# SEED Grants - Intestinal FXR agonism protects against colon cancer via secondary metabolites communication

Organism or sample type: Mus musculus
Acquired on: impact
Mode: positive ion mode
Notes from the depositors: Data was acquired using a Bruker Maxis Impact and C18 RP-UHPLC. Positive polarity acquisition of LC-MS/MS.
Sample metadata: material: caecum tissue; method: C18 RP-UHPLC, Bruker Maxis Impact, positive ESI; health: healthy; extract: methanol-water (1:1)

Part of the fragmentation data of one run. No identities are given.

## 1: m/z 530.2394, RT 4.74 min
m/z | Abund
:-: | :-:
182.0976 | 2.6
183.1025 | 26.7
184.0864 | 9.0
211.0964 | 2.6
224.1065 | 10.6
225.1127 | 100.0
226.1169 | 11.4
241.1070 | 7.7

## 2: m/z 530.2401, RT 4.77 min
m/z | Abund
:-: | :-:
137.0428 | 3.7
142.9388 | 6.5
150.0817 | 3.3
159.1162 | 3.5
182.0942 | 3.4
183.1004 | 27.7
184.0843 | 3.4
184.1049 | 5.4
194.0602 | 3.2
197.1196 | 4.1
211.0962 | 10.0
212.1092 | 5.6
224.0694 | 4.3
224.1092 | 8.6
225.1117 | 100.0
226.1183 | 11.6
236.1677 | 3.0
240.1091 | 5.6
241.1093 | 26.8
242.1190 | 8.2
244.0230 | 2.9
270.1145 | 3.7
272.1330 | 4.7
331.1676 | 3.0
377.0938 | 3.2
411.2227 | 4.1
443.2827 | 4.1
514.2762 | 3.4

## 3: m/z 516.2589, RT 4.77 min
m/z | Abund
:-: | :-:
133.1036 | 8.9
142.9387 | 6.7
161.1389 | 8.6
181.1046 | 5.7
182.0952 | 7.6
183.1046 | 46.7
184.1000 | 16.7
185.1171 | 5.5
197.1171 | 17.0
203.1911 | 5.8
211.0934 | 10.2
211.1381 | 13.4
224.1085 | 10.2
225.1133 | 100.0
226.1163 | 50.6
227.0925 | 9.8
227.1172 | 8.4
237.0916 | 6.0
247.1768 | 6.3
317.1982 | 6.6
364.2380 | 7.0
386.7242 | 5.8
428.0807 | 6.7
443.3222 | 7.6
465.2477 | 6.1
513.3279 | 6.3
514.3219 | 5.8
516.2623 | 6.1

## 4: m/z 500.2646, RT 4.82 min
m/z | Abund
:-: | :-:
196.1116 | 5.0
197.1182 | 16.5
198.1217 | 2.1
210.1275 | 10.4
211.0982 | 4.1
211.1336 | 100.0
212.1372 | 15.1
500.2633 | 6.7

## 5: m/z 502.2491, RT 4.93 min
m/z | Abund
:-: | :-:
183.1021 | 11.1
184.0860 | 8.0
197.1176 | 7.1
210.0919 | 7.1
211.0977 | 100.0
211.1340 | 6.8
212.1011 | 16.0

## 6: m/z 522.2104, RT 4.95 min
m/z | Abund
:-: | :-:
118.0887 | 7.8
121.0985 | 7.1
159.1141 | 8.3
183.1021 | 11.8
184.1070 | 8.6
185.0862 | 9.0
194.0934 | 6.9
197.1173 | 13.1
199.1148 | 9.0
211.0973 | 39.2
212.1010 | 14.5
217.0672 | 15.8
225.1182 | 8.1
229.0749 | 6.8
247.1682 | 9.6
413.2841 | 8.5
429.2248 | 10.3
445.2137 | 10.9
447.2499 | 16.4
448.2530 | 7.2
455.7249 | 7.7
463.2200 | 6.8
466.2707 | 8.3
467.3187 | 10.2
483.2706 | 8.8
506.2635 | 9.0
520.3205 | 7.7
522.2084 | 100.0

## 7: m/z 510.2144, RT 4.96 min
m/z | Abund
:-: | :-:
119.0832 | 4.2
183.1023 | 15.4
184.0858 | 20.0
189.1661 | 4.7
224.1078 | 23.3
225.1131 | 100.0
226.1169 | 10.1
337.2513 | 2.6
355.2668 | 3.3
410.1758 | 3.0
411.2254 | 8.3
412.2192 | 5.0
427.1982 | 3.9
429.2316 | 13.0
430.2314 | 5.1
436.7947 | 3.0
445.1994 | 5.5
446.2003 | 3.6
447.2419 | 65.6
448.2432 | 21.4
463.2090 | 5.9
465.2511 | 58.1
466.2523 | 12.5
467.2596 | 4.3
482.2515 | 3.0
483.2626 | 30.7
484.2662 | 5.1
485.2599 | 3.6

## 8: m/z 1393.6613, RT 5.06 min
m/z | Abund
:-: | :-:
86.0968 | 11.7
114.0563 | 14.1
120.0795 | 12.4
129.0997 | 17.7
133.0578 | 14.2
214.1541 | 16.0
215.1411 | 12.1
229.0808 | 46.4
230.0840 | 19.8
244.0919 | 100.0
245.0957 | 14.3
246.1087 | 49.1
329.1435 | 11.7
357.1390 | 92.8
358.1419 | 25.1
442.2361 | 17.8
470.2212 | 65.1
471.2298 | 25.2
505.3025 | 12.3
553.2576 | 24.5
571.2708 | 43.9
572.2683 | 20.9
682.2995 | 16.7
685.8488 | 23.3
737.3743 | 15.3
1223.6183 | 12.1
1390.9948 | 13.5
1393.6509 | 13.1

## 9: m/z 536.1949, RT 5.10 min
m/z | Abund
:-: | :-:
121.9987 | 2.1
136.0736 | 2.0
149.1291 | 2.3
156.0892 | 2.7
177.0599 | 2.6
182.0963 | 20.2
183.1023 | 100.0
184.1059 | 9.9
197.1178 | 3.2
211.1361 | 2.6
262.0506 | 3.2
263.0594 | 53.9
264.0652 | 5.8
265.0509 | 4.1
336.1879 | 2.4
397.2903 | 2.1
398.9768 | 2.1
435.1440 | 2.2
452.2562 | 2.4
453.1685 | 2.0
465.2522 | 2.4

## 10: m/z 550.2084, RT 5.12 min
m/z | Abund
:-: | :-:
145.0980 | 2.7
156.0699 | 2.2
171.0737 | 2.3
194.0948 | 3.1
195.1020 | 29.8
196.1098 | 51.0
197.1145 | 10.5
198.1266 | 2.5
205.1214 | 3.1
213.1173 | 2.5
228.0991 | 2.1
276.0685 | 11.2
277.0750 | 100.0
278.0778 | 19.8
279.0738 | 4.5
287.1707 | 2.6
548.3334 | 3.6

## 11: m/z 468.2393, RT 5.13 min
m/z | Abund
:-: | :-:
116.0604 | 4.6
121.0421 | 3.7
123.0820 | 6.6
133.1013 | 4.6
136.1306 | 3.8
137.0972 | 4.4
164.1127 | 3.7
165.1218 | 3.8
179.1490 | 4.4
183.1038 | 10.7
183.1358 | 3.7
185.1357 | 7.7
187.1459 | 6.9
194.0948 | 5.6
195.1035 | 100.0
196.1083 | 24.9
198.0948 | 6.6
199.0965 | 22.0
199.1458 | 4.3
215.1748 | 3.6
228.1046 | 3.6
233.1537 | 4.6
260.2512 | 4.5
294.0565 | 4.0
300.0992 | 4.2
355.2704 | 5.1
392.2119 | 4.0
468.2325 | 12.8

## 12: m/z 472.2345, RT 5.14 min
m/z | Abund
:-: | :-:
109.1019 | 2.1
111.0819 | 2.4
128.1063 | 3.0
145.1031 | 2.2
146.0600 | 13.6
149.0986 | 2.4
157.1003 | 5.5
159.1228 | 4.7
160.1186 | 2.5
164.0726 | 10.1
168.0923 | 2.3
171.1090 | 2.5
175.1449 | 2.6
182.0633 | 2.6
183.1025 | 14.1
195.1029 | 2.7
196.1034 | 2.6
197.1178 | 3.5
198.0901 | 11.4
199.0981 | 100.0
200.0987 | 10.6
201.1003 | 2.1
203.1402 | 2.9
205.1233 | 2.3
225.1191 | 2.1
274.1428 | 36.2
275.1466 | 5.3
463.2297 | 4.1

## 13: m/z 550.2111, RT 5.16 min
m/z | Abund
:-: | :-:
118.0848 | 4.0
159.1160 | 3.6
177.0953 | 3.6
183.1141 | 4.0
188.0703 | 3.6
194.0957 | 3.9
195.1028 | 32.2
196.1101 | 26.3
197.1143 | 5.1
212.1326 | 3.5
213.1096 | 4.4
213.1672 | 3.4
225.1118 | 3.3
276.0684 | 10.7
277.0754 | 100.0
278.0738 | 6.5
278.0964 | 4.3
352.9023 | 3.4
438.1816 | 3.6
445.2206 | 4.1
451.2973 | 3.4
461.1961 | 8.1
463.2352 | 9.8
481.1989 | 3.6
481.2524 | 4.6
488.3502 | 3.7
494.0061 | 4.2
548.3137 | 3.6

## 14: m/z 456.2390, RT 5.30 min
m/z | Abund
:-: | :-:
182.0968 | 10.1
183.1024 | 100.0
184.1054 | 12.7

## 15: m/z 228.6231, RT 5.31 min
m/z | Abund
:-: | :-:
115.0503 | 2.8
118.9215 | 3.9
119.0477 | 3.9
122.0616 | 2.9
128.0492 | 3.5
133.0796 | 2.8
140.0633 | 2.8
147.0437 | 3.8
149.0727 | 3.9
150.0141 | 3.2
155.0918 | 3.4
156.0736 | 2.8
163.0653 | 9.6
164.9857 | 3.0
165.0699 | 16.4
166.0755 | 30.7
167.0287 | 3.5
167.0818 | 12.0
169.0905 | 3.0
174.0534 | 9.9
180.0769 | 4.5
181.0849 | 14.1
182.0963 | 9.8
183.1025 | 100.0
184.1063 | 25.1
199.0719 | 17.4
199.0999 | 6.5
200.0795 | 3.9

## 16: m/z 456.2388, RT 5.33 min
m/z | Abund
:-: | :-:
182.0965 | 11.9
183.1026 | 100.0
184.1057 | 11.8

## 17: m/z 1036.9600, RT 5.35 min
m/z | Abund
:-: | :-:
122.0861 | 14.5
129.1073 | 17.5
136.0717 | 41.0
159.1088 | 15.2
183.1045 | 18.2
199.1060 | 15.3
245.1741 | 15.4
302.1507 | 15.5
315.1673 | 27.0
373.1466 | 15.1
374.3187 | 14.4
391.2035 | 22.2
515.2069 | 16.8
586.2323 | 17.4
587.3004 | 24.2
600.2794 | 20.0
608.8000 | 43.7
609.3008 | 30.4
642.2607 | 14.5
768.1979 | 14.5
829.3626 | 25.3
840.3170 | 26.7
857.3650 | 60.7
858.3553 | 27.5
902.4255 | 14.7
908.8998 | 19.1
1022.9643 | 14.9
1036.9612 | 100.0

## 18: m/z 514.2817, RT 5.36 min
m/z | Abund
:-: | :-:
143.0874 | 7.2
157.1358 | 7.2
167.0228 | 7.1
183.1038 | 7.9
184.1064 | 9.0
197.1302 | 6.2
203.1854 | 6.3
211.1280 | 11.6
212.1068 | 22.2
213.1157 | 57.0
214.1218 | 8.5
223.1364 | 7.7
224.1083 | 8.6
225.1150 | 100.0
226.1152 | 11.2
227.1288 | 94.3
228.1459 | 13.7
245.0388 | 6.6
249.1193 | 6.9
251.0953 | 7.2
295.0143 | 6.3
300.1326 | 6.4
455.9662 | 6.9
497.2809 | 6.8
499.2551 | 10.3
500.2695 | 8.0
511.2958 | 17.3
514.2792 | 75.9

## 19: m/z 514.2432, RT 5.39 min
m/z | Abund
:-: | :-:
182.0968 | 3.7
183.1027 | 32.3
184.0909 | 7.0
185.0892 | 2.8
210.1240 | 2.2
211.1347 | 25.9
212.1368 | 4.7
213.1148 | 2.0
224.1065 | 10.9
225.1131 | 100.0
226.1150 | 12.1
227.1252 | 3.2
243.0853 | 3.0
497.2793 | 6.0
498.2848 | 2.5
511.2984 | 2.5
512.3104 | 2.4

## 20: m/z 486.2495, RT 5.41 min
m/z | Abund
:-: | :-:
146.0604 | 7.9
164.0704 | 2.5
185.1190 | 2.4
198.0897 | 7.2
212.1063 | 11.2
213.1133 | 100.0
214.1167 | 14.6
256.1340 | 2.1
274.1429 | 9.0
275.1482 | 2.7

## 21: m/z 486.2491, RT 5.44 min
m/z | Abund
:-: | :-:
146.0612 | 9.2
164.0699 | 3.8
170.0941 | 2.3
185.1166 | 2.6
198.0901 | 9.8
199.0914 | 2.1
212.1073 | 8.8
213.1134 | 100.0
214.1163 | 16.5
274.1443 | 12.0

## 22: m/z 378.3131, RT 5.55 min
m/z | Abund
:-: | :-:
95.0591 | 9.0
118.0664 | 5.2
120.0814 | 4.3
121.0437 | 4.4
121.0767 | 5.3
141.0838 | 5.6
162.1362 | 4.7
169.0192 | 6.3
173.1034 | 4.5
177.1621 | 5.0
196.9476 | 7.0
203.0727 | 4.4
204.1088 | 5.1
256.0773 | 4.3
256.9737 | 5.3
261.1211 | 4.8
265.2112 | 4.4
290.2725 | 4.8
305.2958 | 100.0
306.3027 | 4.5
312.0318 | 5.2
331.9452 | 5.8
332.3110 | 14.2
333.3071 | 7.9
334.3219 | 7.8
338.9220 | 4.8
360.2540 | 4.4
378.3087 | 32.4

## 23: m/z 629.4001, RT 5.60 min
m/z | Abund
:-: | :-:
130.0487 | 2.6
133.0628 | 4.5
135.0724 | 2.7
140.0728 | 3.8
142.9372 | 2.9
148.0461 | 3.0
162.0547 | 2.8
192.0828 | 2.7
195.0998 | 3.5
197.1228 | 4.3
279.0731 | 3.4
298.1506 | 2.6
302.0571 | 2.8
317.1046 | 2.8
340.0849 | 2.8
340.1482 | 3.3
378.1461 | 2.7
387.0961 | 3.1
399.1866 | 2.8
414.7823 | 3.0
419.2386 | 2.7
423.1921 | 2.6
477.2275 | 3.1
512.1409 | 2.6
520.0990 | 2.6
537.5666 | 3.2
539.3091 | 3.2
629.4043 | 100.0

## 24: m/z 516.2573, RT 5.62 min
m/z | Abund
:-: | :-:
140.0690 | 6.2
149.0977 | 8.0
174.1389 | 3.5
197.1173 | 12.9
199.0979 | 65.9
200.0999 | 18.7
201.1600 | 3.6
211.1347 | 10.7
212.1340 | 4.1
217.0940 | 4.3
221.1496 | 4.9
231.1738 | 4.8
240.1066 | 6.8
241.1091 | 100.0
242.1102 | 9.4
255.1759 | 4.0
333.3492 | 3.5
353.2483 | 3.6
371.2519 | 5.1
381.3085 | 5.5
395.2257 | 4.8
438.3269 | 4.5
449.2533 | 3.6
455.3080 | 9.5
456.3242 | 3.7
501.3702 | 4.2
513.3132 | 3.8
513.3560 | 6.1

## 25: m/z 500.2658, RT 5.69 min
m/z | Abund
:-: | :-:
107.0850 | 7.7
119.0896 | 7.4
145.1031 | 5.7
149.0944 | 9.6
157.0983 | 5.6
171.1155 | 6.2
175.1446 | 7.9
185.1390 | 7.4
191.1377 | 5.8
198.1288 | 7.6
203.1425 | 6.3
203.1754 | 6.1
212.1062 | 30.8
215.1392 | 7.0
217.1544 | 9.1
227.0974 | 9.0
227.1275 | 100.0
228.1327 | 17.6
231.1363 | 8.9
233.1502 | 8.1
274.1444 | 8.8
391.3016 | 7.7
419.2965 | 8.9
437.3041 | 7.8
465.3061 | 8.1
497.3646 | 16.2
498.3563 | 13.5
500.2621 | 20.0

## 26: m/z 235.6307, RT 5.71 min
m/z | Abund
:-: | :-:
91.0731 | 2.0
147.0430 | 6.1
154.0756 | 2.5
159.0668 | 4.6
163.0616 | 10.3
165.0434 | 2.1
168.0744 | 3.7
169.0907 | 3.6
181.0855 | 8.6
182.0961 | 8.9
183.1022 | 100.0
184.1081 | 25.7
196.1100 | 6.1
197.1187 | 36.1
198.1233 | 11.2

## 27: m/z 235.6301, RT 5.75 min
m/z | Abund
:-: | :-:
116.9983 | 5.1
117.0558 | 7.0
118.0409 | 5.9
137.0003 | 6.4
146.0634 | 9.9
147.0456 | 5.4
154.0776 | 4.8
163.0636 | 8.1
164.0641 | 6.1
181.0869 | 12.0
182.0981 | 35.1
183.1030 | 100.0
184.1022 | 20.7
185.1102 | 9.8
191.1570 | 5.0
196.1111 | 6.9
197.1161 | 41.6
198.1306 | 6.2
201.1079 | 4.9
215.0823 | 4.8
217.1046 | 5.4
227.0803 | 5.1

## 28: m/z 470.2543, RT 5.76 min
m/z | Abund
:-: | :-:
147.1189 | 2.1
175.1475 | 2.5
183.1011 | 9.0
196.1118 | 13.0
197.1180 | 100.0
198.1215 | 16.3

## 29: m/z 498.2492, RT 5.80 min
m/z | Abund
:-: | :-:
182.0970 | 3.8
183.1031 | 40.7
184.0870 | 10.4
224.1068 | 10.9
225.1128 | 100.0
226.1149 | 12.5

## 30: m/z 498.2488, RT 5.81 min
m/z | Abund
:-: | :-:
182.0951 | 3.6
183.1021 | 35.3
184.0881 | 9.3
224.1059 | 11.1
225.1135 | 100.0
226.1154 | 16.5
